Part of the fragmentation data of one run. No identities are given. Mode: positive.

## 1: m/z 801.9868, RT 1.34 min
# Ion m/z | intensity
104.1082 | 0.03
483.2454 | 0.20
507.2450 | 0.02
518.3196 | 0.06
520.3380 | 0.09
542.3196 | 1.00
543.3301 | 0.04
558.2968 | 0.03
566.3195 | 0.09
801.9786 | 0.48

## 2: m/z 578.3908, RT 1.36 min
# Ion m/z | intensity
104.1074 | 0.03
184.0727 | 0.11
502.3282 | 0.07
520.3375 | 1.00
578.3906 | 0.14

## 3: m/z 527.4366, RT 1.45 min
# Ion m/z | intensity
59.0632 | 0.20
104.1087 | 0.12
184.0718 | 0.36
312.1227 | 0.05
468.2747 | 0.13
478.3283 | 0.04
494.3253 | 0.08
495.3303 | 0.07
497.7831 | 0.05
502.3321 | 0.10
509.2845 | 0.04
510.3167 | 0.48
519.3276 | 0.04
527.4412 | 1.00

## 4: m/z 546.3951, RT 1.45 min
# Ion m/z | intensity
86.0976 | 0.03
104.1073 | 0.18
124.9999 | 0.04
184.0728 | 1.00
258.1081 | 0.02
363.2888 | 0.03
528.3444 | 0.42
529.3719 | 0.05
544.6086 | 0.03

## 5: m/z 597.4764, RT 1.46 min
# Ion m/z | intensity
59.0642 | 0.02
104.1083 | 0.02
184.0718 | 0.17
478.3283 | 0.05
496.3396 | 1.00
497.3443 | 0.15
498.3403 | 0.04
535.2854 | 0.02
535.3022 | 0.03
597.4709 | 0.41

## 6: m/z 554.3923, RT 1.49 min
# Ion m/z | intensity
104.1079 | 0.03
184.0728 | 0.19
478.3282 | 0.09
496.3373 | 1.00
554.3907 | 0.14

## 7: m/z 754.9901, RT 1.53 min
# Ion m/z | intensity
104.1086 | 0.02
184.0721 | 0.06
459.2490 | 0.18
478.3258 | 0.06
496.3397 | 0.75
518.3210 | 1.00
519.3230 | 0.02
754.9902 | 0.25

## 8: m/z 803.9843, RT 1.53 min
# Ion m/z | intensity
104.1077 | 0.22
459.2496 | 0.21
460.2619 | 0.04
496.3272 | 0.02
496.3480 | 0.05
497.3462 | 0.04
518.3228 | 0.80
519.3368 | 0.04
534.2845 | 0.06
534.3087 | 0.06
744.4218 | 0.08
773.9680 | 1.00
774.4887 | 0.07
803.9838 | 0.97

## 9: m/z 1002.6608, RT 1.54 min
# Ion m/z | intensity
459.2475 | 0.01
496.3383 | 0.12
510.3572 | 0.01
518.3205 | 0.06
534.2955 | 0.05
754.9907 | 0.01
991.6707 | 0.44
992.6758 | 0.01
1002.6567 | 1.00

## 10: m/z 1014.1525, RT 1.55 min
# Ion m/z | intensity
459.2475 | 0.24
460.2519 | 0.05
518.3210 | 0.98
519.3254 | 0.25
1014.1517 | 1.00

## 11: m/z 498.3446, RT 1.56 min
# Ion m/z | intensity
86.0978 | 0.02
104.1082 | 0.09
105.1115 | 0.04
124.9994 | 0.02
184.0730 | 0.31
185.0764 | 0.16
186.0774 | 0.13
314.2770 | 0.01
315.2796 | 0.02
421.2606 | 0.01
478.3277 | 0.01
480.3347 | 0.26
496.7548 | 0.01
498.3433 | 1.00

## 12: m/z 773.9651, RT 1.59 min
# Ion m/z | intensity
104.1073 | 0.04
459.2458 | 0.12
460.2233 | 0.03
475.2179 | 0.13
496.3385 | 0.07
518.3202 | 0.30
534.2932 | 1.00
535.2898 | 0.02
714.2742 | 0.03
773.9565 | 0.06

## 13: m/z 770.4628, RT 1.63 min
# Ion m/z | intensity
104.1078 | 0.03
184.0731 | 0.03
417.0068 | 0.01
459.2442 | 0.01
478.3259 | 0.04
496.3389 | 0.13
497.3426 | 0.01
518.3187 | 0.03
520.3201 | 0.01
549.2593 | 0.01
629.2292 | 0.01
710.2400 | 0.01
710.3855 | 0.01
770.4655 | 1.00

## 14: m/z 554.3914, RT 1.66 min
# Ion m/z | intensity
104.1075 | 0.03
184.0729 | 0.13
478.3279 | 0.08
496.3386 | 1.00
554.3935 | 0.14

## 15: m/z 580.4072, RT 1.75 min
# Ion m/z | intensity
104.1077 | 0.03
184.0729 | 0.11
504.3438 | 0.08
522.3539 | 1.00
580.4071 | 0.15

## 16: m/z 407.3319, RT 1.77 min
# Ion m/z | intensity
59.0629 | 0.24
88.1138 | 0.17
89.0621 | 0.17
133.0811 | 0.41
149.0222 | 0.76
155.0108 | 0.31
167.0378 | 0.17
239.1478 | 0.35
279.1673 | 0.22
324.1666 | 0.32
325.2086 | 1.00
347.1922 | 0.38
347.2010 | 0.63
371.3102 | 0.52

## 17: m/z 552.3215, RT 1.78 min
# Ion m/z | intensity
88.1144 | 0.12
119.0865 | 0.04
184.0723 | 0.08
295.2198 | 0.04
431.1834 | 0.04
485.2600 | 0.03
494.3305 | 0.05
517.3849 | 0.09
517.4303 | 0.03
535.3071 | 0.06
535.3907 | 0.16
535.4224 | 0.11
544.3401 | 0.14
552.3238 | 1.00

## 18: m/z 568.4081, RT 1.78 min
# Ion m/z | intensity
184.0727 | 0.24
492.3447 | 0.03
509.2621 | 0.02
510.3551 | 1.00
523.3573 | 0.03
568.4097 | 0.21

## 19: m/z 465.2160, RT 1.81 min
# Ion m/z | intensity
119.0870 | 0.07
167.0589 | 0.06
197.0710 | 0.10
220.1253 | 0.26
223.1484 | 0.09
224.1762 | 0.08
225.0679 | 0.08
235.1470 | 1.00
237.1656 | 0.27
281.1082 | 0.12
313.1370 | 0.08
331.1463 | 0.51
448.3504 | 0.22
465.2175 | 0.42

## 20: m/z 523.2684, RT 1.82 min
# Ion m/z | intensity
59.0630 | 0.02
86.0978 | 0.03
104.1075 | 0.23
105.1107 | 0.06
124.9995 | 0.05
184.0729 | 1.00
185.0759 | 0.31
258.1104 | 0.03
340.2925 | 0.06
446.2778 | 0.03
505.3475 | 0.67
521.6827 | 0.03

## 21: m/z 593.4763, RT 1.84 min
# Ion m/z | intensity
277.2139 | 0.06
279.2313 | 0.15
280.2337 | 0.13
389.3407 | 0.06
403.3597 | 0.06
435.3459 | 0.08
461.3592 | 0.06
533.3437 | 0.32
539.4437 | 0.08
557.4540 | 0.41
558.4601 | 0.42
575.4637 | 0.71
576.4662 | 0.14
593.4723 | 1.00

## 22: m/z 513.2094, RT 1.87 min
# Ion m/z | intensity
104.1054 | 0.02
184.0708 | 0.08
185.0758 | 0.05
186.0773 | 0.06
457.1481 | 1.00
478.3895 | 0.04
495.3460 | 0.09
496.4052 | 0.06
513.2133 | 0.45

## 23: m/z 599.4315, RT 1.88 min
# Ion m/z | intensity
59.0638 | 0.05
319.1932 | 1.00
337.2030 | 0.02
482.3609 | 0.02
512.3596 | 0.04
599.4347 | 0.84

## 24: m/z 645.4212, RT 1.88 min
# Ion m/z | intensity
104.1043 | 0.07
305.2108 | 0.08
319.1920 | 0.09
459.2800 | 0.10
461.3051 | 0.11
462.3323 | 0.11
544.3284 | 0.12
585.2757 | 0.46
585.3809 | 0.18
585.4581 | 0.26
586.3197 | 0.28
587.4202 | 0.10
613.4412 | 1.00
613.4763 | 0.10

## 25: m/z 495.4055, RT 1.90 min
# Ion m/z | intensity
147.1184 | 0.03
283.1771 | 0.05
317.2434 | 0.07
393.3665 | 0.03
417.3750 | 0.10
431.3956 | 0.04
441.3673 | 0.23
442.3368 | 0.07
459.3822 | 0.23
460.3630 | 0.07
477.3434 | 0.03
477.3951 | 0.41
478.3986 | 0.05
495.4040 | 1.00

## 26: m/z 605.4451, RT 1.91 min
# Ion m/z | intensity
59.0657 | 0.03
184.0720 | 0.03
325.2106 | 1.00
545.3284 | 0.07
547.4448 | 0.04
587.3604 | 0.04
588.4503 | 0.02
605.4395 | 0.57

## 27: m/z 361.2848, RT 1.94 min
# Ion m/z | intensity
59.0637 | 0.96
163.0702 | 0.05
164.0798 | 0.05
240.9671 | 0.02
240.9842 | 0.06
269.3085 | 0.03
320.1953 | 0.12
343.2862 | 0.02
344.1699 | 0.02
361.2839 | 1.00

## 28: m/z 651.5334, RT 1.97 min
# Ion m/z | intensity
59.0643 | 0.09
143.1527 | 0.02
184.0747 | 0.05
185.0750 | 0.02
219.1707 | 0.02
349.2091 | 0.05
433.1489 | 0.03
510.3577 | 0.02
530.3517 | 0.01
534.3270 | 0.01
591.3004 | 0.02
593.3978 | 0.02
595.2618 | 0.13
651.5281 | 1.00

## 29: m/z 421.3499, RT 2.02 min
# Ion m/z | intensity
89.0624 | 0.07
133.0851 | 0.08
213.0734 | 0.04
239.1481 | 0.32
239.1625 | 0.13
257.0060 | 0.06
320.1876 | 0.10
320.2094 | 0.05
321.1458 | 0.06
361.1800 | 0.06
375.3283 | 0.05
385.3168 | 0.05
403.3631 | 0.05
421.3447 | 1.00

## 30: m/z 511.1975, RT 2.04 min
# Ion m/z | intensity
86.0977 | 0.02
104.1080 | 0.14
105.1112 | 0.04
125.0001 | 0.04
184.0726 | 0.66
185.0757 | 0.19
328.2928 | 0.04
455.1349 | 0.81
493.3463 | 0.34
511.1971 | 1.00

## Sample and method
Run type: pooled QC
Title: Metabolomics Workbench ST000819 - GNPS - Looking for changes in lipid levels with knock out of ACADM (shACADM) (part II)
Tags: Metabolomics Workbench, ST000819, MS analysis
